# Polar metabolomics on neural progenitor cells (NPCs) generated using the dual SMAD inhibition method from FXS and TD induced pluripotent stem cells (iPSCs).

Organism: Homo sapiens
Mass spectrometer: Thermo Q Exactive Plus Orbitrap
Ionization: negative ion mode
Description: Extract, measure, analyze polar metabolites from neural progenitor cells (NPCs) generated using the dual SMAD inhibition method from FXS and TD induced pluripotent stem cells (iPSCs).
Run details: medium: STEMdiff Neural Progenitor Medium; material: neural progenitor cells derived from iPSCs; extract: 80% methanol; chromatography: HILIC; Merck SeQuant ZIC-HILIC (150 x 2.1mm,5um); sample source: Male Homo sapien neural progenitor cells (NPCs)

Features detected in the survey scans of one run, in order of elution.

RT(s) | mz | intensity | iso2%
584 | 165.018 | 2.0e5 | -
585 | 325.184 | 3.0e5 | -
586 | 434.864 | 2.4e5 | -
586 | 311.169 | 2.3e5 | -
586 | 111.007 | 1.5e5 | -
586 | 96.975 | 1.5e5 | -
586 | 96.999 | 1.4e5 | -
586 | 185.154 | 1.3e5 | -
586 | 423.161 | 1.7e5 | -
587 | 209.030 | 2.0e5 | -
587 | 185.111 | 1.5e5 | -
588 | 289.033 | 8.5e5 | -
588 | 387.010 | 2.1e5 | -
588 | 409.146 | 1.3e5 | -
589 | 122.974 | 2.9e5 | -
589 | 474.813 | 2.0e5 | -
589 | 335.879 | 1.6e5 | -
589 | 532.842 | 1.5e5 | -
589 | 632.782 | 1.4e5 | -
589 | 279.163 | 1.2e5 | -
590 | 203.067 | 1.5e5 | -
592 | 312.977 | 9.3e5 | -
592 | 319.044 | 3.6e5 | -
592 | 311.981 | 2.5e5 | -
592 | 560.141 | 2.1e5 | -
592 | 182.963 | 1.5e5 | -
592 | 535.037 | 2.5e5 | -
592 | 425.038 | 1.4e5 | -
593 | 426.914 | 1.7e5 | -
593 | 130.050 | 1.6e5 | -
593 | 99.007 | 1.5e5 | -
594 | 74.023 | 1.1e6 | -
594 | 422.026 | 6.6e5 | -
594 | 134.046 | 3.6e5 | -
594 | 192.066 | 3.2e5 | -
594 | 154.086 | 1.5e5 | -
594 | 603.966 | 1.5e5 | -
594 | 213.185 | 1.3e5 | -
596 | 723.912 | 4.1e5 | -
596 | 135.023 | 2.1e5 | -
596 | 164.071 | 1.4e5 | -
596 | 426.022 | 8.9e5 | -
596 | 545.969 | 4.4e5 | 13
597 | 282.020 | 6.1e5 | -
597 | 346.948 | 2.3e5 | -
597 | 264.474 | 1.9e5 | -
597 | 113.023 | 1.6e5 | -
598 | 328.937 | 4.9e5 | -
598 | 625.935 | 4.1e5 | 21
599 | 111.019 | 1.0e6 | -
599 | 94.003 | 1.0e6 | -
599 | 115.014 | 5.2e5 | -
599 | 625.946 | 3.9e5 | -
599 | 182.056 | 2.8e5 | -
599 | 141.029 | 2.7e5 | -
599 | 139.014 | 2.0e5 | -
599 | 85.003 | 1.9e5 | -
599 | 390.955 | 1.8e5 | -
599 | 92.013 | 1.6e5 | -
599 | 106.043 | 1.4e5 | -
599 | 250.084 | 1.2e5 | -
600 | 160.051 | 1.2e6 | -
600 | 202.073 | 1.2e6 | -
600 | 144.056 | 1.2e6 | -
600 | 146.035 | 1.1e6 | -
600 | 173.046 | 1.1e6 | -
600 | 177.077 | 1.1e6 | -
600 | 146.071 | 1.0e6 | -
600 | 161.046 | 1.0e6 | -
600 | 216.088 | 9.9e5 | -
600 | 173.082 | 9.9e5 | -
600 | 198.078 | 9.7e5 | -
600 | 133.040 | 9.6e5 | -
600 | 116.024 | 8.8e5 | -
600 | 190.073 | 8.6e5 | -
600 | 152.045 | 8.4e5 | -
600 | 214.073 | 8.1e5 | -
600 | 150.030 | 8.0e5 | -
600 | 158.046 | 7.8e5 | -
600 | 201.077 | 7.8e5 | -
600 | 123.019 | 7.7e5 | -
600 | 166.061 | 7.5e5 | -
600 | 188.057 | 7.4e5 | -
600 | 120.019 | 7.1e5 | -
600 | 213.089 | 7.1e5 | -
600 | 140.045 | 7.1e5 | -
600 | 117.020 | 7.0e5 | -
600 | 178.061 | 6.8e5 | -
600 | 210.078 | 6.7e5 | -
600 | 174.066 | 6.4e5 | -
600 | 191.057 | 6.4e5 | -
600 | 96.055 | 6.2e5 | -
600 | 225.089 | 6.2e5 | -
600 | 183.067 | 6.1e5 | -
600 | 160.062 | 6.1e5 | -
600 | 196.062 | 5.8e5 | -
600 | 200.093 | 5.6e5 | -
600 | 161.082 | 5.6e5 | -
600 | 174.077 | 5.6e5 | -
600 | 200.057 | 5.4e5 | -
600 | 165.077 | 5.4e5 | -
600 | 147.030 | 5.3e5 | -
600 | 205.072 | 5.3e5 | -
600 | 158.035 | 5.3e5 | -
600 | 156.056 | 4.9e5 | -
600 | 159.030 | 4.9e5 | -
600 | 135.019 | 4.9e5 | -
600 | 243.100 | 4.8e5 | -
600 | 193.072 | 4.7e5 | -
600 | 177.041 | 4.7e5 | -
600 | 164.082 | 4.6e5 | -
600 | 229.084 | 4.6e5 | -
600 | 199.062 | 4.6e5 | -
600 | 211.073 | 4.5e5 | -
600 | 203.057 | 4.5e5 | -
600 | 151.050 | 4.5e5 | -
600 | 127.050 | 4.5e5 | -
600 | 176.046 | 4.4e5 | -
600 | 190.061 | 4.4e5 | -
600 | 203.093 | 4.4e5 | -
600 | 104.024 | 4.4e5 | -
600 | 162.077 | 4.3e5 | -
600 | 204.088 | 4.2e5 | -
600 | 151.061 | 4.2e5 | -
600 | 191.093 | 4.1e5 | -
600 | 199.073 | 4.1e5 | -
600 | 143.035 | 4.0e5 | -
600 | 162.030 | 4.0e5 | -
600 | 134.046 | 3.9e5 | -
600 | 176.082 | 3.8e5 | -
600 | 84.019 | 3.7e5 | -
600 | 218.068 | 3.7e5 | -
600 | 158.071 | 3.5e5 | -
600 | 123.030 | 3.5e5 | -
600 | 149.035 | 3.4e5 | -
600 | 176.057 | 3.4e5 | -
600 | 126.030 | 3.3e5 | -
600 | 189.041 | 3.2e5 | -
600 | 217.073 | 3.2e5 | -
600 | 219.088 | 3.1e5 | -
600 | 117.044 | 2.9e5 | -
600 | 155.035 | 2.8e5 | -
600 | 94.040 | 2.8e5 | -
600 | 118.003 | 2.7e5 | -
600 | 170.046 | 2.5e5 | -
600 | 207.088 | 2.5e5 | -
600 | 215.093 | 2.4e5 | -
600 | 195.991 | 2.4e5 | -
600 | 192.077 | 2.4e5 | -
600 | 206.068 | 2.3e5 | -
600 | 201.089 | 2.3e5 | -
600 | 141.066 | 2.3e5 | -
600 | 216.052 | 2.3e5 | -
600 | 212.057 | 2.2e5 | -
600 | 106.043 | 2.2e5 | -
600 | 194.056 | 2.2e5 | -
600 | 164.057 | 2.2e5 | -
600 | 119.035 | 2.1e5 | -
600 | 180.040 | 2.1e5 | -
600 | 231.088 | 2.0e5 | -
600 | 215.068 | 2.0e5 | -
600 | 119.043 | 2.0e5 | -
600 | 174.030 | 2.0e5 | -
600 | 99.055 | 2.0e5 | -
600 | 231.100 | 1.9e5 | -
600 | 220.083 | 1.9e5 | -
600 | 137.071 | 1.9e5 | -
600 | 217.084 | 1.9e5 | -
600 | 125.071 | 1.8e5 | -
600 | 153.066 | 1.8e5 | -
600 | 189.089 | 1.8e5 | -
600 | 197.057 | 1.8e5 | -
600 | 266.116 | 1.7e5 | -
600 | 85.039 | 1.7e5 | -
600 | 685.007 | 1.7e5 | -
600 | 248.079 | 1.6e5 | -
600 | 249.089 | 1.6e5 | -
600 | 280.095 | 1.6e5 | -
600 | 238.084 | 1.6e5 | -
600 | 167.045 | 1.6e5 | -
600 | 139.061 | 1.6e5 | -
600 | 226.084 | 1.5e5 | -
600 | 270.111 | 1.5e5 | -
600 | 204.052 | 1.5e5 | -
600 | 199.097 | 1.4e5 | -
600 | 253.121 | 1.4e5 | -
600 | 188.046 | 1.4e5 | -
600 | 181.072 | 1.4e5 | -
600 | 131.060 | 1.3e5 | -
600 | 565.093 | 1.9e5 | -
602 | 138.066 | 1.1e6 | -
602 | 134.071 | 7.2e5 | -
602 | 119.060 | 4.9e5 | -
602 | 98.035 | 4.8e5 | -
602 | 212.094 | 4.6e5 | -
602 | 137.046 | 4.6e5 | -
602 | 189.051 | 3.7e5 | -
602 | 124.006 | 3.2e5 | -
602 | 84.027 | 2.6e5 | -
602 | 308.978 | 2.6e5 | -
602 | 188.093 | 2.5e5 | -
602 | 178.072 | 2.2e5 | -
602 | 106.036 | 2.0e5 | -
602 | 129.029 | 2.0e5 | -
602 | 76.987 | 1.9e5 | -
602 | 197.083 | 1.8e5 | -
602 | 156.040 | 1.7e5 | -
602 | 215.057 | 1.5e5 | -
602 | 214.109 | 1.3e5 | -
602 | 235.083 | 1.3e5 | -
602 | 272.000 | 2.8e5 | -
603 | 152.001 | 1.6e5 | -
603 | 289.115 | 7.5e5 | 7
603 | 387.092 | 2.2e5 | -
604 | 80.964 | 4.0e5 | -
604 | 176.926 | 1.4e5 | -
605 | 362.051 | 1.9e5 | -
606 | 236.902 | 8.7e5 | -
606 | 314.880 | 3.9e5 | -
606 | 192.066 | 2.3e5 | -
606 | 394.846 | 2.0e5 | -
606 | 536.069 | 3.3e5 | -
606 | 426.012 | 1.5e5 | -
607 | 132.029 | 8.4e5 | -
607 | 255.913 | 1.3e5 | -
608 | 241.012 | 3.0e5 | -
608 | 454.839 | 2.2e5 | -
608 | 338.989 | 1.4e5 | -
609 | 175.035 | 1.1e6 | -
609 | 356.999 | 6.5e5 | -
609 | 393.008 | 2.1e5 | -
609 | 349.054 | 1.9e5 | -
609 | 254.991 | 1.8e5 | -
609 | 185.154 | 1.3e5 | -
609 | 262.963 | 1.3e5 | -
610 | 119.035 | 1.4e5 | -
610 | 149.082 | 1.3e5 | -
610 | 216.052 | 1.3e5 | -
610 | 164.071 | 1.2e5 | -
610 | 476.958 | 1.5e5 | -
610 | 378.981 | 1.4e5 | -
612 | 156.040 | 1.3e5 | -
612 | 545.103 | 1.3e5 | -
613 | 425.081 | 3.3e5 | -
614 | 563.113 | 6.1e5 | 5
614 | 80.964 | 4.4e5 | -
614 | 84.044 | 1.3e5 | -
616 | 461.027 | 9.6e5 | -
616 | 660.953 | 1.5e5 | -
617 | 130.032 | 8.7e5 | -
617 | 607.174 | 8.4e5 | 7
617 | 96.008 | 8.1e5 | -
617 | 146.045 | 6.0e5 | -
617 | 540.994 | 1.9e5 | -
617 | 226.035 | 1.8e5 | -
617 | 153.066 | 1.7e5 | -
617 | 244.046 | 1.5e5 | -
617 | 459.066 | 1.4e5 | -
617 | 156.066 | 1.3e5 | -
617 | 511.105 | 1.3e5 | -
617 | 75.771 | 1.2e5 | -
617 | 98.965 | 1.2e5 | -
618 | 423.042 | 1.1e6 | 3
618 | 325.065 | 8.2e5 | -
618 | 629.275 | 3.4e5 | -
618 | 629.158 | 2.8e5 | -
618 | 569.239 | 2.4e5 | -
618 | 615.259 | 2.4e5 | -
619 | 521.022 | 4.3e5 | -
619 | 403.065 | 3.9e5 | -
619 | 155.045 | 2.4e5 | -
619 | 543.003 | 1.7e5 | -
619 | 445.025 | 1.6e5 | -
619 | 233.068 | 1.5e5 | -
622 | 402.011 | 1.4e5 | -
622 | 122.031 | 1.4e5 | -
624 | 192.077 | 2.4e5 | -
624 | 76.987 | 2.3e5 | -
624 | 206.068 | 2.3e5 | -
624 | 124.014 | 2.2e5 | -
624 | 127.014 | 2.2e5 | -
624 | 221.067 | 1.8e5 | -
624 | 119.043 | 1.8e5 | -
624 | 178.072 | 1.8e5 | -
624 | 189.089 | 1.7e5 | -
624 | 139.061 | 1.6e5 | -
624 | 167.045 | 1.6e5 | -
624 | 207.052 | 1.6e5 | -
624 | 273.111 | 1.6e5 | -
624 | 96.044 | 1.5e5 | -
624 | 226.109 | 1.5e5 | -
624 | 181.072 | 1.5e5 | -
624 | 154.025 | 1.4e5 | -
624 | 199.097 | 1.4e5 | -
624 | 163.069 | 1.3e5 | -
624 | 209.067 | 1.3e5 | -
624 | 163.050 | 1.3e5 | -
624 | 243.063 | 1.2e5 | -
626 | 434.851 | 1.3e5 | -
626 | 292.924 | 2.0e5 | -
627 | 491.050 | 1.3e5 | -
628 | 289.068 | 6.0e5 | -
628 | 393.072 | 2.7e5 | -
628 | 271.057 | 2.3e5 | -
629 | 314.880 | 3.2e5 | -
629 | 238.910 | 1.6e5 | -
629 | 71.012 | 1.5e5 | -
629 | 106.037 | 1.3e5 | -
630 | 170.976 | 4.8e5 | -
630 | 150.970 | 2.7e5 | -
630 | 234.913 | 2.6e5 | -
630 | 356.862 | 2.0e5 | -
630 | 132.038 | 1.8e5 | -
630 | 176.065 | 1.5e5 | -
630 | 148.070 | 1.2e5 | -
632 | 80.964 | 4.7e5 | -
632 | 169.984 | 3.8e5 | -
632 | 338.067 | 3.0e5 | -
632 | 336.887 | 3.0e5 | -
632 | 188.093 | 2.6e5 | -
632 | 217.084 | 1.8e5 | -
632 | 186.041 | 1.4e5 | -
632 | 170.984 | 1.3e5 | -
632 | 312.891 | 1.3e5 | -
632 | 165.066 | 1.3e5 | -
632 | 188.046 | 1.2e5 | -
633 | 227.105 | 2.4e5 | -
633 | 186.066 | 1.8e5 | -
633 | 123.038 | 1.7e5 | -
633 | 113.023 | 1.6e5 | -
633 | 216.915 | 1.5e5 | -
633 | 149.071 | 1.3e5 | -
633 | 107.060 | 1.3e5 | -
635 | 212.057 | 2.3e5 | -
635 | 187.081 | 1.3e5 | -
636 | 158.035 | 3.9e5 | -
636 | 252.924 | 3.8e5 | -
636 | 199.073 | 3.4e5 | -
636 | 155.035 | 3.4e5 | -
636 | 180.077 | 3.0e5 | -
636 | 118.003 | 2.8e5 | -
636 | 213.078 | 2.7e5 | -
636 | 182.046 | 2.6e5 | -
636 | 117.044 | 2.5e5 | -
636 | 187.073 | 2.5e5 | -
636 | 72.992 | 2.4e5 | -
636 | 197.082 | 1.8e5 | -
636 | 197.057 | 1.8e5 | -
636 | 164.057 | 1.8e5 | -
636 | 144.019 | 1.8e5 | -
636 | 220.899 | 1.7e5 | -
636 | 215.057 | 1.7e5 | -
636 | 194.056 | 1.7e5 | -
636 | 121.059 | 1.6e5 | -
636 | 216.052 | 1.4e5 | -
636 | 132.029 | 1.4e5 | -
636 | 312.008 | 1.3e5 | -
636 | 163.050 | 1.3e5 | -
637 | 94.003 | 1.0e6 | -
637 | 104.024 | 4.8e5 | -
637 | 115.014 | 4.4e5 | -
637 | 230.104 | 3.2e5 | -
637 | 119.035 | 2.7e5 | -
637 | 129.029 | 2.7e5 | -
637 | 167.056 | 2.4e5 | -
637 | 182.056 | 2.4e5 | -
637 | 390.982 | 2.1e5 | -
637 | 215.068 | 2.1e5 | -
637 | 176.941 | 2.0e5 | -
637 | 139.014 | 2.0e5 | -
637 | 151.069 | 1.8e5 | -
637 | 168.077 | 1.7e5 | -
637 | 119.043 | 1.6e5 | -
637 | 139.061 | 1.6e5 | -
637 | 123.066 | 1.5e5 | -
637 | 221.104 | 1.4e5 | -
637 | 163.025 | 1.3e5 | -
639 | 165.039 | 7.6e5 | -
639 | 209.030 | 5.1e5 | -
639 | 313.004 | 4.3e5 | -
639 | 264.942 | 2.7e5 | -
639 | 254.991 | 1.7e5 | -
641 | 228.921 | 1.5e5 | -
642 | 131.043 | 1.5e5 | -
642 | 334.958 | 1.4e5 | -
642 | 244.952 | 4.4e5 | -
642 | 471.066 | 2.3e5 | -
642 | 226.941 | 1.7e5 | -
643 | 288.950 | 3.9e5 | -
643 | 210.972 | 3.3e5 | -
643 | 322.930 | 2.3e5 | -
643 | 122.032 | 1.5e5 | -
645 | 246.062 | 4.5e5 | -
645 | 71.012 | 1.3e5 | -
645 | 275.089 | 2.4e5 | -
645 | 588.075 | 2.2e5 | -
645 | 655.110 | 1.6e5 | -
646 | 72.008 | 2.0e5 | -
646 | 228.051 | 1.4e5 | -
646 | 215.068 | 1.4e5 | -
